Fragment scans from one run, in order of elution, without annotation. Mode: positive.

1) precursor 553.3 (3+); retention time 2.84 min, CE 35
[821.1,126]; [733.6,154]; [732.8,174]
[701.7,264]; [691.4,198]; [690.5,999]
[681.6,141]; [680.4,107]; [676.6,395]
[668.7,108]; [632.8,133]; [632.0,613]
[623.0,132]; [621.9,284]; [613.4,97]
[583.2,108]; [575.5,515]; [541.7,215]
[538.2,129]; [533.9,222]; [533.2,109]
[529.7,125]; [481.2,177]; [473.7,149]
[468.3,128]; [457.1,144]; [451.4,140]
[426.0,266]

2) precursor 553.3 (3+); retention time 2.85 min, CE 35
[747.0,163]; [733.1,304]; [724.5,120]
[702.1,122]; [701.3,159]; [691.5,150]
[690.5,999]; [682.7,137]; [681.7,156]
[677.5,165]; [676.5,339]; [632.0,613]
[621.7,157]; [583.3,137]; [575.4,514]
[542.6,210]; [541.8,497]; [538.4,228]
[533.7,262]; [529.5,250]; [519.8,153]
[481.1,140]; [468.0,121]; [466.6,135]
[457.2,271]; [452.4,127]; [451.3,134]
[425.7,161]

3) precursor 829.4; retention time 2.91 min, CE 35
[821.6,28]; [820.6,54]; [818.5,28]
[812.6,177]; [811.7,109]; [808.6,84]
[711.0,54]; [710.1,333]; [707.6,55]
[702.3,28]; [701.3,178]; [699.1,32]
[693.3,31]; [692.2,45]; [683.8,37]
[681.4,38]; [680.2,116]; [664.0,30]
[645.5,34]; [644.8,52]; [632.5,43]
[631.8,75]; [629.4,29]; [585.3,34]
[584.4,281]; [583.3,999]; [526.2,37]
[344.4,65]

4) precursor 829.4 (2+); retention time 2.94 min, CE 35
[1077.4,44]; [1076.3,106]; [1075.4,247]
[1059.3,194]; [1058.4,409]; [1057.3,71]
[987.4,45]; [978.4,106]; [961.3,71]
[850.3,52]; [821.1,80]; [812.6,157]
[811.7,98]; [808.6,56]; [800.1,47]
[711.0,93]; [710.0,355]; [708.2,45]
[701.8,77]; [701.0,104]; [692.5,97]
[680.5,95]; [631.9,102]; [630.5,63]
[584.3,339]; [583.3,999]; [526.2,45]
[344.3,61]

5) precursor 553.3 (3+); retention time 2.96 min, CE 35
[821.0,80]; [747.0,140]; [733.0,216]
[701.5,268]; [691.4,202]; [690.4,999]
[681.9,134]; [677.0,186]; [676.4,259]
[636.9,94]; [632.5,425]; [631.7,348]
[621.9,226]; [583.4,115]; [576.3,120]
[575.5,415]; [547.1,95]; [541.9,362]
[538.2,152]; [533.5,299]; [529.4,116]
[481.2,176]; [468.5,121]; [466.4,106]
[460.7,107]; [457.1,186]; [451.4,147]
[425.9,298]

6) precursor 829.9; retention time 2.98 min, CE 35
[821.6,44]; [820.6,88]; [813.5,61]
[812.5,122]; [811.7,105]; [808.6,70]
[800.0,24]; [797.8,28]; [710.5,170]
[709.9,221]; [708.2,23]; [707.5,73]
[702.0,42]; [701.2,107]; [698.9,29]
[692.2,53]; [681.4,24]; [680.3,92]
[644.8,29]; [632.0,102]; [629.2,30]
[623.1,23]; [585.3,47]; [584.3,273]
[583.3,999]; [538.5,39]; [526.3,39]
[344.3,56]

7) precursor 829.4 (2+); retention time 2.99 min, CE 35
[1076.4,109]; [1075.4,228]; [1060.4,50]
[1059.3,159]; [1058.4,372]; [1057.3,87]
[978.3,67]; [961.4,60]; [960.4,42]
[850.3,68]; [820.8,67]; [813.1,61]
[812.2,178]; [808.6,62]; [797.6,44]
[710.5,151]; [709.9,181]; [707.5,67]
[701.1,111]; [692.3,41]; [681.4,42]
[680.3,96]; [645.1,56]; [632.0,104]
[584.4,279]; [583.4,999]; [538.5,42]
[344.3,57]

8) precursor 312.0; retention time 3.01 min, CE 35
[285.0,118]; [284.0,999]; [283.1,355]
[282.0,369]; [271.0,40]; [269.9,412]
[268.9,105]; [268.0,140]; [249.1,70]
[248.1,399]; [247.1,417]; [246.0,840]
[245.1,156]; [244.1,143]; [227.0,33]
[218.1,33]; [211.2,87]; [210.1,99]
[209.1,77]; [208.3,59]; [206.0,101]
[205.0,87]; [204.0,321]; [203.2,50]
[202.0,33]; [180.0,34]; [179.1,38]
[177.1,90]

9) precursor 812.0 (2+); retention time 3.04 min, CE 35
[1222.6,66]; [1221.6,82]; [1166.6,58]
[1165.6,159]; [1164.5,267]; [1066.5,71]
[1065.5,114]; [994.4,64]; [802.4,87]
[801.8,368]; [795.2,33]; [794.1,44]
[793.2,84]; [789.5,32]; [788.6,173]
[787.8,167]; [738.0,124]; [737.0,957]
[736.3,999]; [727.7,44]; [723.5,42]
[722.6,181]; [681.0,158]; [680.1,766]
[667.0,39]; [666.0,161]; [456.2,35]
[308.2,39]

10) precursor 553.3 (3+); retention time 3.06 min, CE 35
[747.5,133]; [733.1,369]; [702.1,119]
[701.4,163]; [691.5,189]; [690.5,999]
[681.9,155]; [677.9,140]; [676.6,335]
[668.2,174]; [633.1,107]; [632.0,479]
[622.0,208]; [583.4,110]; [575.9,116]
[575.3,280]; [542.3,206]; [541.5,317]
[538.5,176]; [533.9,136]; [529.3,102]
[481.9,116]; [481.1,113]; [468.1,133]
[460.6,118]; [457.0,240]; [451.4,122]
[425.8,224]

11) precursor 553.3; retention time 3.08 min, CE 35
[542.7,314]; [541.8,999]; [539.4,191]
[538.5,649]; [535.7,194]; [534.1,246]
[533.4,380]; [530.1,477]; [528.1,412]
[519.9,327]; [519.0,185]; [518.0,223]
[508.2,206]; [505.0,300]; [504.3,209]
[494.6,251]; [488.9,244]; [481.2,646]
[473.4,233]; [468.2,538]; [466.5,182]
[460.8,398]; [457.3,926]; [455.1,180]
[451.4,838]; [426.9,317]; [425.9,852]
[337.2,182]

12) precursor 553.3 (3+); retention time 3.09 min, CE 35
[821.0,118]; [747.6,129]; [733.1,266]
[701.6,198]; [691.5,153]; [690.5,999]
[681.6,161]; [680.6,144]; [676.2,246]
[668.3,115]; [632.8,149]; [631.9,588]
[622.0,289]; [575.9,198]; [575.2,354]
[542.5,131]; [541.7,329]; [538.4,234]
[533.6,357]; [529.5,177]; [528.2,146]
[489.4,128]; [481.4,120]; [467.8,121]
[466.6,145]; [457.2,247]; [451.5,124]
[425.9,221]

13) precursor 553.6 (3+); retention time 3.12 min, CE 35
[747.6,268]; [746.8,256]; [733.0,481]
[701.5,357]; [691.6,297]; [690.9,542]
[690.3,999]; [677.6,261]; [676.5,509]
[632.6,357]; [631.9,535]; [623.1,251]
[622.0,293]; [576.4,163]; [575.5,676]
[547.2,263]; [542.8,156]; [541.9,667]
[538.5,261]; [533.6,194]; [529.4,230]
[504.4,164]; [481.2,141]; [460.7,200]
[456.9,251]; [451.4,229]; [425.9,361]
[420.8,165]

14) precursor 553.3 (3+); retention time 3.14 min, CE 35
[821.1,291]; [747.1,350]; [733.1,523]
[724.2,245]; [701.5,585]; [692.0,218]
[691.0,813]; [690.2,999]; [681.6,317]
[677.1,299]; [676.4,421]; [632.6,379]
[631.8,827]; [621.9,278]; [576.0,339]
[575.2,596]; [542.6,231]; [541.9,520]
[538.3,356]; [529.3,215]; [520.0,255]
[489.4,204]; [481.1,276]; [473.6,224]
[468.2,266]; [457.1,308]; [451.2,255]
[425.8,546]

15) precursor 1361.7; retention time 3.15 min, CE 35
[1329.2,34]; [1314.5,21]; [1103.6,39]
[1102.4,311]; [1101.4,999]; [1081.7,43]
[811.1,41]; [810.3,53]; [665.4,20]

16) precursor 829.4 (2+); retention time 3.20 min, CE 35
[1077.4,43]; [1076.4,114]; [1075.3,199]
[1060.4,78]; [1059.4,178]; [1058.4,364]
[1057.4,82]; [978.4,77]; [960.4,57]
[850.3,79]; [820.7,73]; [812.7,138]
[811.7,136]; [808.5,46]; [710.6,171]
[709.8,237]; [707.6,57]; [702.0,44]
[701.1,113]; [693.2,44]; [692.4,58]
[680.4,117]; [645.1,43]; [632.0,119]
[630.4,66]; [584.3,270]; [583.4,999]
[344.3,64]

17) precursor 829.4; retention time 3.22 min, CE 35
[820.7,48]; [813.1,68]; [812.0,141]
[811.2,33]; [809.5,37]; [808.5,42]
[798.3,32]; [797.1,28]; [710.9,51]
[710.1,279]; [707.6,77]; [701.8,48]
[701.1,89]; [698.9,27]; [692.5,66]
[681.4,35]; [680.4,100]; [645.0,76]
[632.6,49]; [631.7,72]; [630.4,47]
[629.2,29]; [588.0,31]; [585.4,61]
[584.3,274]; [583.3,999]; [526.4,28]
[344.3,40]

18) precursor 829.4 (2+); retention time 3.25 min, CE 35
[1077.4,55]; [1076.4,125]; [1075.4,224]
[1060.5,61]; [1059.4,231]; [1058.4,339]
[1057.3,97]; [978.4,73]; [961.4,50]
[960.4,51]; [850.4,56]; [820.8,123]
[812.5,157]; [811.6,95]; [808.5,50]
[797.9,52]; [710.9,81]; [710.0,314]
[707.6,83]; [701.5,89]; [680.4,101]
[645.1,54]; [632.1,111]; [585.3,47]
[584.4,357]; [583.4,999]; [526.2,47]
[344.4,78]

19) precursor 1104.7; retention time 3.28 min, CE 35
[1085.5,86]; [1084.6,296]; [1045.5,121]
[1044.4,334]; [1043.2,42]; [894.3,32]
[893.4,157]; [892.3,97]; [860.4,46]
[835.3,69]; [746.0,31]; [667.3,137]
[666.2,999]; [665.3,687]; [649.5,66]
[648.4,164]; [647.3,104]; [632.3,45]
[609.4,32]; [608.3,56]; [607.4,34]
[598.2,30]; [515.2,29]; [487.1,41]
[486.3,133]; [485.3,86]; [340.2,28]
[339.4,77]

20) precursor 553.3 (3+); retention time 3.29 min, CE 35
[746.9,161]; [733.4,160]; [701.4,265]
[692.6,124]; [691.3,311]; [690.5,999]
[681.9,220]; [676.4,398]; [639.3,159]
[632.6,223]; [631.8,510]; [622.9,131]
[622.0,236]; [575.5,385]; [547.4,157]
[542.0,410]; [538.5,252]; [535.9,167]
[533.7,236]; [529.9,122]; [529.1,219]
[527.8,177]; [489.3,154]; [481.3,168]
[468.2,195]; [460.7,189]; [456.9,176]
[425.8,266]

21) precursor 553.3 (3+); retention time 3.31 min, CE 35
[746.9,193]; [733.5,213]; [732.8,135]
[701.5,186]; [691.4,199]; [690.5,999]
[681.7,141]; [677.5,145]; [676.4,351]
[633.2,118]; [632.0,584]; [621.9,238]
[576.0,175]; [575.2,266]; [542.1,295]
[541.4,134]; [538.4,163]; [533.6,300]
[532.2,126]; [529.3,134]; [527.4,117]
[489.9,136]; [473.9,142]; [466.5,142]
[460.9,105]; [457.3,158]; [451.5,159]
[425.7,114]

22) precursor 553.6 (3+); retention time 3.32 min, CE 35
[747.0,151]; [733.1,286]; [702.1,156]
[701.3,156]; [691.6,226]; [690.6,999]
[681.6,141]; [676.6,385]; [632.9,165]
[632.0,525]; [623.5,106]; [622.5,110]
[621.7,155]; [583.4,98]; [575.5,413]
[547.5,124]; [541.8,455]; [539.5,107]
[538.5,217]; [533.4,225]; [529.9,144]
[490.0,123]; [481.4,177]; [466.2,101]
[460.7,113]; [457.0,154]; [451.5,193]
[425.9,208]

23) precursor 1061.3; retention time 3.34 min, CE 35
[1044.2,246]; [1043.3,744]; [1042.4,570]
[1041.8,268]; [1040.6,518]; [1038.2,999]
[1037.2,533]; [1033.5,455]; [1030.9,281]
[1030.2,557]; [1029.1,384]; [1028.5,289]
[1016.1,257]; [1015.2,256]; [1013.6,302]
[1002.8,202]; [1000.1,186]; [990.9,310]
[988.0,236]; [948.6,374]; [946.6,173]
[899.9,194]; [870.7,178]; [821.9,281]
[757.5,240]; [685.8,184]; [684.8,173]
[609.4,429]

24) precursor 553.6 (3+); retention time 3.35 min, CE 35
[821.1,101]; [747.0,134]; [733.1,315]
[702.5,105]; [701.4,277]; [691.5,183]
[690.5,999]; [681.8,251]; [676.5,297]
[668.0,136]; [633.1,151]; [632.0,650]
[630.6,134]; [623.0,104]; [621.9,270]
[583.3,125]; [575.5,484]; [547.3,108]
[542.8,152]; [541.9,458]; [538.4,142]
[533.4,138]; [529.2,124]; [518.2,96]
[489.4,119]; [457.1,170]; [451.4,180]
[425.9,221]

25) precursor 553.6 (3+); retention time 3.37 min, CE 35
[746.7,128]; [733.6,126]; [732.9,225]
[725.1,116]; [701.6,286]; [691.5,178]
[690.5,999]; [682.4,126]; [681.6,138]
[677.4,118]; [676.4,330]; [669.0,135]
[632.0,561]; [622.5,148]; [621.7,117]
[575.5,536]; [547.1,135]; [542.3,296]
[541.5,135]; [533.8,197]; [533.1,130]
[529.9,112]; [489.5,199]; [481.5,226]
[457.1,245]; [451.4,210]; [426.4,119]
[425.6,143]

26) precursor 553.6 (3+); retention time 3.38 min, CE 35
[821.4,94]; [747.0,195]; [733.0,328]
[701.7,226]; [692.6,120]; [691.5,196]
[690.5,999]; [682.5,106]; [681.6,127]
[677.0,115]; [676.3,162]; [632.5,259]
[631.9,261]; [623.0,121]; [621.9,325]
[576.4,143]; [575.4,375]; [547.5,116]
[542.4,151]; [541.6,345]; [538.8,120]
[533.3,193]; [530.0,147]; [490.0,109]
[481.4,178]; [466.3,107]; [457.1,111]
[425.9,238]

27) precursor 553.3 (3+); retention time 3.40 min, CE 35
[821.2,136]; [747.1,145]; [733.1,203]
[702.2,104]; [701.3,156]; [691.4,268]
[690.5,999]; [682.5,103]; [681.6,205]
[676.6,411]; [632.0,696]; [622.5,130]
[621.7,129]; [583.2,120]; [576.4,128]
[575.4,477]; [547.7,103]; [542.2,351]
[541.5,143]; [538.5,150]; [535.7,115]
[533.6,185]; [529.7,115]; [481.4,204]
[473.9,120]; [457.1,178]; [451.5,164]
[425.7,194]

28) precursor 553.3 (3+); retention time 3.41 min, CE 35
[747.0,98]; [733.0,165]; [701.6,189]
[691.5,212]; [690.5,999]; [682.4,84]
[681.6,135]; [677.4,95]; [676.5,287]
[632.4,273]; [631.8,311]; [630.6,84]
[623.1,83]; [621.8,243]; [575.5,283]
[541.9,325]; [538.4,195]; [533.6,180]
[529.5,188]; [528.1,92]; [527.4,84]
[489.9,99]; [481.1,124]; [466.4,101]
[460.7,111]; [457.2,154]; [451.3,85]
[425.9,207]

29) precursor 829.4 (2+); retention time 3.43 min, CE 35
[1076.4,102]; [1075.4,241]; [1060.4,73]
[1059.3,193]; [1058.3,314]; [1057.6,153]
[979.5,49]; [978.3,49]; [961.3,47]
[850.2,51]; [821.0,111]; [812.7,156]
[811.7,114]; [808.6,69]; [797.7,62]
[710.8,49]; [710.1,348]; [708.0,49]
[707.3,50]; [701.2,117]; [692.5,59]
[680.4,80]; [631.9,87]; [585.4,51]
[584.3,291]; [583.3,999]; [526.3,46]
[344.2,57]

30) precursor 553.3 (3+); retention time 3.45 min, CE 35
[747.1,223]; [733.1,475]; [724.7,166]
[701.7,345]; [692.2,216]; [691.0,999]
[690.2,791]; [682.1,220]; [677.7,160]
[676.6,675]; [668.3,263]; [632.5,610]
[631.7,533]; [621.9,597]; [576.5,227]
[575.4,828]; [542.6,180]; [541.7,519]
[538.4,277]; [533.5,169]; [529.5,265]
[519.8,271]; [489.9,258]; [481.5,378]
[460.7,305]; [457.0,414]; [451.5,253]
[425.7,163]

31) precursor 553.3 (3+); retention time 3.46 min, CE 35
[747.0,202]; [732.9,387]; [702.5,134]
[701.5,311]; [691.0,409]; [690.4,999]
[682.4,116]; [681.7,262]; [677.4,186]
[676.5,367]; [632.6,320]; [631.7,477]
[630.2,153]; [621.8,245]; [583.4,129]
[575.4,392]; [541.8,401]; [539.9,128]
[538.4,204]; [533.6,301]; [527.9,122]
[494.9,124]; [490.0,193]; [481.5,186]
[473.8,138]; [457.1,271]; [451.3,169]
[425.7,183]

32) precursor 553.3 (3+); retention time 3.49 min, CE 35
[747.0,123]; [733.6,102]; [732.9,135]
[701.5,425]; [691.5,253]; [690.6,999]
[677.4,97]; [676.6,268]; [632.8,133]
[631.9,677]; [623.5,99]; [622.5,111]
[621.7,173]; [583.4,132]; [575.6,421]
[542.2,279]; [541.5,118]; [539.3,107]
[538.4,162]; [533.6,229]; [529.9,134]
[529.1,106]; [519.8,125]; [481.7,101]
[473.8,140]; [457.1,206]; [451.2,215]
[426.0,152]

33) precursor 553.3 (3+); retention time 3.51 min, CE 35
[747.0,303]; [733.1,389]; [702.1,300]
[692.1,178]; [691.0,833]; [690.2,999]
[682.5,146]; [677.1,309]; [676.3,335]
[668.7,183]; [633.3,163]; [632.4,380]
[631.7,480]; [630.4,143]; [621.9,314]
[575.4,547]; [542.8,238]; [542.0,401]
[538.3,239]; [533.7,381]; [529.4,224]
[519.9,202]; [490.0,209]; [481.3,247]
[468.0,162]; [460.6,233]; [456.9,171]
[425.9,265]

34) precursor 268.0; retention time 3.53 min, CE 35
[241.1,100]; [240.0,999]; [239.0,96]
[238.0,39]; [225.1,44]; [212.2,27]
[205.1,51]; [204.0,414]; [203.1,88]
[202.0,236]; [176.1,58]; [174.0,31]
[169.1,29]; [168.1,51]; [167.0,58]
[166.0,92]

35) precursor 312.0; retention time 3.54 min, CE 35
[285.1,81]; [284.0,739]; [283.1,344]
[282.0,707]; [270.0,388]; [269.0,111]
[268.1,204]; [249.1,85]; [248.0,338]
[247.0,420]; [246.1,999]; [245.3,210]
[244.0,217]; [242.1,38]; [227.0,39]
[211.1,107]; [210.2,92]; [209.2,111]
[208.1,70]; [206.1,100]; [205.0,82]
[204.0,354]; [203.1,36]; [202.0,85]
[191.7,39]; [182.2,60]; [180.1,41]
[177.0,131]

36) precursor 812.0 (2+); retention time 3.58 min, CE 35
[1222.6,49]; [1221.5,35]; [1166.5,32]
[1165.6,93]; [1164.5,137]; [1066.5,36]
[1065.3,57]; [995.4,35]; [994.4,36]
[802.6,82]; [801.8,202]; [794.1,27]
[793.2,57]; [788.9,56]; [788.1,168]
[737.5,282]; [736.5,999]; [728.0,37]
[723.5,30]; [722.6,123]; [680.6,299]
[679.8,263]; [666.9,33]; [666.0,98]
[538.4,20]; [456.2,32]; [308.2,24]

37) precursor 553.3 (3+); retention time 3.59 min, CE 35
[747.1,109]; [733.1,183]; [701.4,261]
[691.5,329]; [690.5,999]; [682.2,154]
[677.6,220]; [676.5,301]; [639.2,88]
[632.1,574]; [623.5,92]; [621.6,120]
[583.2,89]; [576.7,115]; [575.4,391]
[542.1,265]; [541.5,207]; [538.4,183]
[533.5,303]; [529.4,91]; [527.5,115]
[489.7,97]; [481.4,225]; [466.5,99]
[457.2,193]; [451.7,115]; [425.8,217]
[420.6,101]

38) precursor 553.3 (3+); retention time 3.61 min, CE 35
[747.1,244]; [733.2,617]; [702.1,219]
[701.2,168]; [692.0,156]; [691.0,999]
[690.2,962]; [681.5,256]; [676.5,620]
[668.6,183]; [632.8,191]; [632.0,929]
[631.2,156]; [630.2,165]; [623.4,168]
[621.9,328]; [576.5,150]; [575.6,725]
[542.5,336]; [541.7,471]; [538.2,173]
[533.6,245]; [529.4,181]; [481.2,247]
[468.3,188]; [457.1,507]; [451.4,328]
[425.9,362]

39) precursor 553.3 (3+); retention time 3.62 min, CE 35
[747.0,317]; [733.2,325]; [701.4,437]
[692.1,157]; [691.0,889]; [690.2,999]
[682.5,160]; [676.9,337]; [676.3,369]
[668.0,150]; [632.9,200]; [631.9,754]
[621.9,349]; [575.4,888]; [542.7,289]
[541.7,390]; [538.4,335]; [536.2,178]
[533.7,359]; [527.8,163]; [519.3,170]
[481.2,303]; [473.7,199]; [466.5,167]
[460.5,187]; [457.0,392]; [451.4,172]
[426.0,295]

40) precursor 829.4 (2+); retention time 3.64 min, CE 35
[1076.4,84]; [1075.4,204]; [1060.4,47]
[1059.3,189]; [1058.4,299]; [1057.6,141]
[978.4,69]; [961.4,43]; [960.4,51]
[850.4,65]; [820.8,70]; [812.6,147]
[811.7,89]; [808.6,62]; [710.5,154]
[709.8,161]; [708.1,45]; [707.3,47]
[702.0,43]; [701.1,106]; [692.3,44]
[680.4,87]; [632.6,44]; [631.8,52]
[630.4,52]; [584.3,252]; [583.4,999]
[344.4,54]

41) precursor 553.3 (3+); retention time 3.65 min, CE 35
[747.0,232]; [733.1,454]; [701.5,330]
[691.0,796]; [690.3,999]; [682.5,180]
[681.6,229]; [677.1,286]; [676.3,358]
[668.6,149]; [633.0,162]; [632.0,858]
[630.5,172]; [623.0,168]; [622.0,370]
[583.3,153]; [575.4,659]; [541.8,394]
[538.2,168]; [533.4,298]; [529.4,191]
[527.9,182]; [489.7,170]; [481.2,210]
[468.2,192]; [457.2,357]; [451.6,239]
[425.9,304]

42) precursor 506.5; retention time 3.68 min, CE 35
[499.3,499]; [498.5,379]; [497.6,553]
[496.5,857]; [495.5,400]; [494.4,374]
[490.5,999]; [488.2,304]; [487.1,377]
[486.1,598]; [485.0,830]; [483.8,495]
[482.6,649]; [479.2,449]; [478.3,569]
[476.6,384]; [475.4,324]; [472.1,317]
[468.2,294]; [461.0,314]; [449.5,547]
[440.2,535]; [436.4,422]; [420.2,422]
[418.3,329]; [391.6,329]; [376.4,279]
[282.1,477]

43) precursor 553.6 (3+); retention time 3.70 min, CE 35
[820.9,90]; [747.5,113]; [733.0,100]
[701.9,154]; [701.3,112]; [692.5,107]
[691.4,185]; [690.5,999]; [681.6,105]
[676.5,391]; [668.4,85]; [632.5,224]
[631.8,363]; [622.5,98]; [621.6,140]
[575.4,268]; [547.3,101]; [542.1,183]
[541.4,93]; [538.5,96]; [533.7,136]
[529.4,99]; [518.4,106]; [489.9,110]
[460.8,112]; [457.0,229]; [451.4,106]
[425.8,215]

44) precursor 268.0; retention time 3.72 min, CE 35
[241.1,70]; [240.0,999]; [239.2,157]
[225.1,40]; [223.0,24]; [212.1,23]
[205.0,50]; [204.0,392]; [203.0,86]
[202.0,189]; [176.0,58]; [174.0,29]
[169.2,31]; [168.2,38]; [167.1,68]
[166.1,84]; [138.0,25]

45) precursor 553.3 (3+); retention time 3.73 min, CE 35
[747.1,194]; [733.9,146]; [733.1,315]
[701.9,238]; [701.2,151]; [692.0,164]
[691.0,934]; [690.2,999]; [681.6,247]
[680.3,155]; [677.6,208]; [676.5,468]
[633.0,206]; [632.0,787]; [630.3,157]
[621.8,299]; [583.4,189]; [576.1,250]
[575.2,483]; [541.8,693]; [533.6,346]
[529.5,282]; [528.3,168]; [481.1,226]
[460.6,206]; [457.0,420]; [451.5,236]
[426.0,380]

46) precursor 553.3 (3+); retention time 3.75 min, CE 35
[747.2,169]; [733.6,160]; [732.7,165]
[701.5,282]; [691.4,224]; [690.5,999]
[681.7,395]; [677.2,110]; [676.4,277]
[636.5,107]; [632.0,696]; [630.4,106]
[622.7,137]; [621.8,316]; [575.4,645]
[542.3,209]; [541.5,198]; [538.5,205]
[533.5,279]; [529.1,107]; [527.8,199]
[519.8,112]; [494.6,134]; [481.5,215]
[466.3,140]; [457.3,210]; [451.4,219]
[425.8,212]

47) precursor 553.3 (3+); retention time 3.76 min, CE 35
[747.6,155]; [746.8,228]; [733.0,329]
[701.6,311]; [692.0,195]; [691.0,999]
[690.3,885]; [676.5,408]; [632.5,406]
[631.7,519]; [623.2,156]; [622.1,440]
[583.4,160]; [576.4,146]; [575.5,521]
[541.9,570]; [538.9,190]; [538.2,159]
[533.5,287]; [529.5,210]; [527.7,146]
[489.5,154]; [481.9,144]; [466.1,223]
[460.6,197]; [457.1,311]; [451.4,196]
[425.9,384]

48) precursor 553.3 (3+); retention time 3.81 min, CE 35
[747.3,380]; [733.0,392]; [702.0,226]
[701.2,192]; [691.0,789]; [690.2,999]
[681.6,184]; [676.9,218]; [676.2,257]
[632.3,404]; [631.7,502]; [630.5,230]
[622.0,347]; [583.5,264]; [575.5,680]
[547.5,184]; [542.1,521]; [541.4,220]
[538.4,249]; [533.6,275]; [529.0,189]
[520.0,227]; [498.4,188]; [489.7,220]
[489.0,176]; [481.3,178]; [451.3,185]
[425.8,242]

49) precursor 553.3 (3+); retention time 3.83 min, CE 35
[746.8,155]; [733.1,214]; [724.6,134]
[701.6,267]; [691.4,167]; [690.5,999]
[682.4,93]; [681.7,165]; [676.6,343]
[632.5,278]; [631.7,473]; [623.3,105]
[621.9,251]; [575.5,392]; [541.9,418]
[538.6,118]; [537.8,108]; [534.0,218]
[533.1,90]; [529.4,135]; [528.4,93]
[481.4,181]; [474.1,110]; [466.4,104]
[460.7,118]; [457.2,196]; [451.8,117]
[425.8,182]

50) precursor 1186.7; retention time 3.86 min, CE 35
[1141.4,39]; [1140.4,501]; [1139.4,868]
[1138.2,21]; [1083.6,31]; [1082.5,565]
[1081.5,999]

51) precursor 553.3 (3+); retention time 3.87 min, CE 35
[747.1,268]; [734.0,191]; [733.2,498]
[701.7,512]; [691.0,999]; [690.2,928]
[681.7,349]; [677.0,518]; [676.3,342]
[632.7,605]; [631.8,620]; [631.0,215]
[622.0,371]; [583.5,247]; [576.5,204]
[575.5,778]; [542.5,372]; [541.8,625]
[538.5,441]; [534.2,197]; [533.5,445]
[529.5,260]; [481.0,174]; [473.7,200]
[460.8,304]; [457.0,378]; [451.7,251]
[425.9,517]

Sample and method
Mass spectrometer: LTQ-FT (Thermo Fisher Scientific)
Sample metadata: a blank or control run
Study: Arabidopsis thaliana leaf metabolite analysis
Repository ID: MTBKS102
